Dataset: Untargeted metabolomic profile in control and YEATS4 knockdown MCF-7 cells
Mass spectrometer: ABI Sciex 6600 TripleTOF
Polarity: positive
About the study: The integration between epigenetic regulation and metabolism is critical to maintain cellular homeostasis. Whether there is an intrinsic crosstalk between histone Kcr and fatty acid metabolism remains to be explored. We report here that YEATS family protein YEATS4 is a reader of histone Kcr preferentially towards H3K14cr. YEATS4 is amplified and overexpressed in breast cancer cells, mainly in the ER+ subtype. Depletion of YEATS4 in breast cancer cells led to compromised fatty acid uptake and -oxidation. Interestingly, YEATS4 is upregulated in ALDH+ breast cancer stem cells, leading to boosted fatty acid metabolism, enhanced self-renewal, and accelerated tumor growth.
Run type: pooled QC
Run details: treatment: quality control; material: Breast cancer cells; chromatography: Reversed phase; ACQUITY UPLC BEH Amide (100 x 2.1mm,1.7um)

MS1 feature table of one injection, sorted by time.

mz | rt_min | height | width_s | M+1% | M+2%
414.122 | 4.85 | 2.2e3 | 3 | - | -
472.157 | 4.85 | 2.1e3 | 4 | 30 | -
337.614 | 4.85 | 2.0e3 | 3 | - | -
652.245 | 4.85 | 1.9e3 | 3 | 29 | -
538.186 | 4.85 | 1.7e3 | 10 | - | -
428.125 | 4.85 | 1.7e3 | 3 | - | -
351.096 | 4.85 | 1.6e3 | 4 | - | -
401.265 | 4.86 | 3.3e3 | 3 | - | -
69.858 | 4.86 | 2.1e3 | 6 | - | -
81.046 | 4.86 | 1.9e3 | 4 | - | -
242.165 | 4.87 | 1.9e3 | 8 | - | -
121.109 | 4.87 | 1.8e3 | 9 | - | -
316.161 | 4.87 | 1.6e3 | 3 | - | -
174.129 | 4.88 | 1.2e4 | 3 | - | -
342.112 | 4.88 | 4.1e3 | 3 | - | -
457.182 | 4.88 | 1.9e3 | 3 | - | -
212.080 | 4.88 | 1.6e3 | 3 | - | -
172.066 | 4.89 | 1.0e4 | 3 | - | -
84.046 | 4.89 | 4.9e3 | 3 | - | -
227.050 | 4.89 | 3.0e3 | 3 | - | -
208.177 | 4.89 | 1.6e3 | 17 | - | -
157.102 | 4.90 | 1.4e4 | 3 | 10 | -
310.188 | 4.90 | 1.1e4 | 3 | - | -
366.066 | 4.90 | 3.3e3 | 6 | - | -
215.147 | 4.90 | 3.3e3 | 5 | - | -
302.183 | 4.90 | 1.8e3 | 4 | - | -
300.132 | 4.91 | 1.2e4 | 3 | - | -
123.048 | 4.91 | 6.3e3 | 5 | - | -
175.124 | 4.91 | 3.1e3 | 9 | - | -
279.104 | 4.91 | 2.9e3 | 7 | - | -
276.137 | 4.91 | 2.0e3 | 2 | - | -
397.094 | 4.91 | 1.8e3 | 5 | - | -
106.089 | 4.91 | 1.6e3 | 5 | - | -
198.094 | 4.92 | 1.4e4 | 3 | - | -
338.089 | 4.92 | 9.0e3 | 3 | 12 | -
102.094 | 4.92 | 8.7e3 | 12 | - | -
110.074 | 4.92 | 2.8e3 | 4 | - | -
156.082 | 4.92 | 2.4e3 | 4 | - | -
348.184 | 4.92 | 2.0e3 | 3 | - | -
375.113 | 4.92 | 1.7e3 | 5 | - | -
252.003 | 4.92 | 1.7e3 | 5 | - | -
213.130 | 4.94 | 4.8e3 | 3 | - | -
250.995 | 4.94 | 2.7e3 | 3 | - | -
184.079 | 4.95 | 3.5e3 | 5 | - | -
333.189 | 4.95 | 1.7e3 | 3 | - | -
275.180 | 4.95 | 1.6e3 | 3 | - | -
248.158 | 4.97 | 8.8e3 | 5 | 12 | -
298.824 | 4.97 | 1.8e3 | 6 | - | -
160.906 | 4.98 | 4.9e3 | 20 | - | -
294.940 | 5.00 | 6.3e3 | 12 | - | -
676.688 | 5.00 | 4.3e3 | 3 | 23 | 64
350.909 | 5.00 | 4.1e3 | 14 | - | -
776.657 | 5.00 | 2.7e3 | 4 | - | -
432.857 | 5.00 | 2.5e3 | 4 | - | -
295.959 | 5.00 | 2.3e3 | 11 | - | -
714.649 | 5.00 | 2.1e3 | 3 | 49 | -
778.651 | 5.00 | 1.8e3 | 6 | - | -
876.607 | 5.00 | 1.6e3 | 3 | - | -
258.003 | 5.01 | 6.8e3 | 10 | - | -
278.962 | 5.01 | 2.7e3 | 11 | - | -
286.116 | 5.02 | 1.4e4 | 3 | - | -
316.798 | 5.02 | 1.1e4 | 11 | - | -
289.969 | 5.02 | 8.2e3 | 5 | - | -
387.951 | 5.02 | 7.4e3 | 5 | - | -
225.979 | 5.02 | 5.4e3 | 7 | - | -
196.002 | 5.02 | 3.8e3 | 5 | - | -
774.676 | 5.02 | 3.7e3 | 9 | - | -
345.938 | 5.02 | 2.5e3 | 7 | - | -
208.021 | 5.02 | 2.1e3 | 5 | - | -
347.953 | 5.02 | 1.9e3 | 7 | - | -
872.658 | 5.02 | 1.9e3 | 9 | - | -
427.888 | 5.02 | 1.8e3 | 7 | - | -
972.629 | 5.02 | 1.7e3 | 6 | - | -
180.877 | 5.04 | 7.3e3 | 9 | - | -
808.668 | 5.04 | 6.6e3 | 7 | 37 | 90
770.717 | 5.04 | 6.5e3 | 6 | 22 | -
389.967 | 5.04 | 5.8e3 | 5 | - | -
291.985 | 5.04 | 5.4e3 | 5 | - | -
968.660 | 5.04 | 3.2e3 | 6 | - | -
970.647 | 5.04 | 2.4e3 | 5 | - | -
277.969 | 5.04 | 2.2e3 | 4 | - | -
671.747 | 5.04 | 1.9e3 | 5 | - | -
1070.611 | 5.04 | 1.8e3 | 8 | - | -
758.699 | 5.04 | 1.7e3 | 6 | - | -
912.601 | 5.04 | 1.7e3 | 10 | - | -
643.713 | 5.04 | 1.7e3 | 5 | - | -
179.988 | 5.05 | 5.5e3 | 3 | - | -
864.732 | 5.05 | 3.4e3 | 5 | 32 | -
1004.634 | 5.05 | 2.7e3 | 5 | - | -
375.950 | 5.05 | 2.6e3 | 3 | - | -
583.912 | 5.05 | 2.5e3 | 3 | - | -
590.757 | 5.05 | 2.5e3 | 5 | - | -
709.698 | 5.05 | 2.5e3 | 5 | - | -
611.719 | 5.05 | 2.4e3 | 5 | - | -
316.932 | 5.05 | 2.2e3 | 6 | - | -
870.682 | 5.05 | 2.1e3 | 7 | - | -
585.928 | 5.05 | 2.1e3 | 5 | - | -
592.742 | 5.05 | 2.1e3 | 5 | - | -
788.705 | 5.05 | 2.0e3 | 5 | - | -
741.698 | 5.05 | 2.0e3 | 5 | - | -
